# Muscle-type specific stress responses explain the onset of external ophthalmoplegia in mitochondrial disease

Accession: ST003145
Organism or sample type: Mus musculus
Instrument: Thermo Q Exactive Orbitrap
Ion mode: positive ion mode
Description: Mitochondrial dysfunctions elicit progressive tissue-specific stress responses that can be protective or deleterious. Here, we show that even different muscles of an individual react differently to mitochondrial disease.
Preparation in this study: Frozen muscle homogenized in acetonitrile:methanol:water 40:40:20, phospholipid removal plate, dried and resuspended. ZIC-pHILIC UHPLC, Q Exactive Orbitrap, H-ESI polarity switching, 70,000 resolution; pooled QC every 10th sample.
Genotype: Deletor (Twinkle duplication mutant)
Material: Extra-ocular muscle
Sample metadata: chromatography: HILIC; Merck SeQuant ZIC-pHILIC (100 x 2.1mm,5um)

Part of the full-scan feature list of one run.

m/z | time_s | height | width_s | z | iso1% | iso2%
227.175 | 206 | 1.6e5 | 19 | - | - | -
210.112 | 206 | 1.2e5 | 15 | - | - | -
133.065 | 206 | 1.0e5 | 14 | - | - | -
224.057 | 206 | 1.0e5 | 29 | - | - | -
137.046 | 206 | 1.0e5 | 16 | - | - | -
218.297 | 206 | 8.9e4 | 23 | - | - | -
123.050 | 207 | 3.4e5 | 22 | - | - | -
312.202 | 207 | 1.5e5 | 22 | - | - | -
244.227 | 207 | 9.1e4 | 9 | - | - | -
212.059 | 208 | 3.6e5 | 16 | - | - | -
123.050 | 208 | 3.1e5 | 9 | - | - | -
218.221 | 208 | 3.0e5 | 14 | - | - | -
402.212 | 208 | 2.4e5 | 27 | - | - | -
218.196 | 208 | 1.5e5 | 19 | - | - | -
218.126 | 208 | 9.7e4 | 18 | - | - | -
218.203 | 209 | 3.2e5 | 16 | - | - | -
176.164 | 209 | 3.1e5 | 44 | - | - | -
378.071 | 209 | 2.9e5 | 21 | - | - | -
134.081 | 209 | 2.5e5 | 7 | - | - | -
208.133 | 209 | 1.2e5 | 23 | - | - | -
203.128 | 209 | 1.2e5 | 28 | - | - | -
311.180 | 209 | 1.1e5 | 13 | - | - | -
388.342 | 209 | 9.8e4 | 36 | - | - | -
162.058 | 211 | 6.2e5 | 50 | - | - | -
61.040 | 211 | 3.8e5 | 71 | - | - | -
74.060 | 211 | 3.4e5 | 42 | - | - | -
202.113 | 211 | 1.3e5 | 8 | - | - | -
181.018 | 213 | 1.5e5 | 6 | - | - | -
361.044 | 213 | 1.4e5 | 16 | - | - | -
198.043 | 213 | 1.2e5 | 12 | - | - | -
328.152 | 213 | 1.1e5 | 42 | - | - | -
201.109 | 214 | 1.1e6 | 20 | - | - | -
200.201 | 214 | 2.3e5 | 35 | - | - | -
219.209 | 214 | 2.2e5 | 19 | - | - | -
200.057 | 214 | 1.8e5 | 37 | - | - | -
239.079 | 214 | 1.3e5 | 25 | - | - | -
255.065 | 214 | 1.2e5 | 23 | - | - | -
408.209 | 214 | 1.1e5 | 29 | - | - | -
331.002 | 215 | 1.6e5 | 59 | - | - | -
105.055 | 215 | 1.2e5 | 21 | - | - | -
303.074 | 216 | 7.2e5 | 21 | 1 | 15 | -
195.077 | 216 | 1.6e5 | 36 | - | - | -
391.284 | 216 | 1.4e5 | 62 | - | - | -
124.097 | 216 | 1.4e5 | 47 | - | - | -
196.097 | 216 | 1.2e5 | 42 | - | - | -
217.084 | 216 | 1.1e5 | 12 | - | - | -
57.070 | 216 | 1.1e5 | 23 | - | - | -
222.170 | 216 | 9.5e4 | 28 | - | - | -
153.127 | 216 | 9.4e4 | 7 | - | - | -
82.053 | 218 | 2.1e6 | 26 | - | - | -
130.159 | 218 | 7.7e5 | 66 | - | - | -
246.193 | 218 | 1.4e5 | 12 | - | - | -
123.063 | 219 | 2.1e5 | 28 | - | - | -
132.066 | 219 | 9.9e4 | 18 | - | - | -
334.186 | 219 | 9.6e4 | 27 | - | - | -
123.051 | 220 | 7.4e5 | 14 | - | - | -
134.081 | 220 | 2.8e5 | 34 | - | - | -
137.071 | 220 | 2.6e5 | 61 | - | - | -
123.080 | 220 | 1.1e5 | 23 | - | - | -
123.041 | 221 | 1.8e5 | 20 | - | - | -
123.046 | 221 | 1.4e5 | 22 | - | - | -
204.187 | 221 | 1.1e5 | 11 | - | - | -
199.169 | 221 | 1.1e5 | 33 | - | - | -
138.066 | 222 | 3.6e5 | 29 | - | - | -
245.100 | 222 | 3.4e5 | 28 | - | - | -
123.020 | 222 | 1.5e5 | 9 | - | - | -
123.065 | 223 | 1.5e5 | 15 | - | - | -
265.069 | 223 | 1.1e5 | 13 | - | - | -
219.209 | 225 | 1.6e5 | 11 | - | - | -
59.061 | 226 | 1.1e6 | 14 | - | - | -
123.092 | 226 | 2.3e5 | 13 | - | - | -
131.162 | 226 | 1.1e5 | 32 | - | - | -
123.051 | 227 | 9.0e5 | 22 | - | - | -
196.170 | 227 | 7.6e5 | 35 | - | - | -
78.034 | 227 | 1.0e5 | 29 | - | - | -
79.042 | 228 | 1.8e5 | 40 | - | - | -
73.016 | 228 | 1.2e5 | 32 | - | - | -
81.045 | 229 | 8.1e5 | 116 | - | - | -
138.066 | 229 | 3.6e5 | 19 | - | - | -
123.019 | 229 | 2.1e5 | 27 | - | - | -
123.043 | 229 | 1.2e5 | 23 | - | - | -
74.071 | 229 | 1.1e5 | 9 | - | - | -
174.022 | 229 | 1.1e5 | 35 | - | - | -
123.059 | 230 | 9.1e5 | 22 | - | - | -
329.005 | 230 | 3.9e5 | 70 | - | - | -
123.065 | 232 | 1.5e5 | 20 | - | - | -
106.029 | 232 | 1.1e5 | 32 | - | - | -
204.184 | 232 | 9.8e4 | 7 | - | - | -
196.118 | 232 | 9.2e4 | 35 | - | - | -
125.062 | 233 | 1.9e5 | 34 | - | - | -
243.088 | 234 | 3.9e5 | 41 | - | - | -
197.173 | 234 | 1.2e5 | 32 | - | - | -
193.134 | 235 | 2.0e5 | 28 | - | - | -
123.091 | 235 | 1.7e5 | 39 | - | - | -
104.071 | 238 | 1.6e6 | 9 | - | - | -
59.061 | 238 | 1.0e6 | 7 | - | - | -
96.044 | 238 | 5.3e5 | 43 | - | - | -
419.315 | 238 | 1.7e5 | 22 | - | - | -
371.315 | 238 | 1.4e5 | 46 | - | - | -
83.056 | 238 | 1.2e5 | 34 | - | - | -
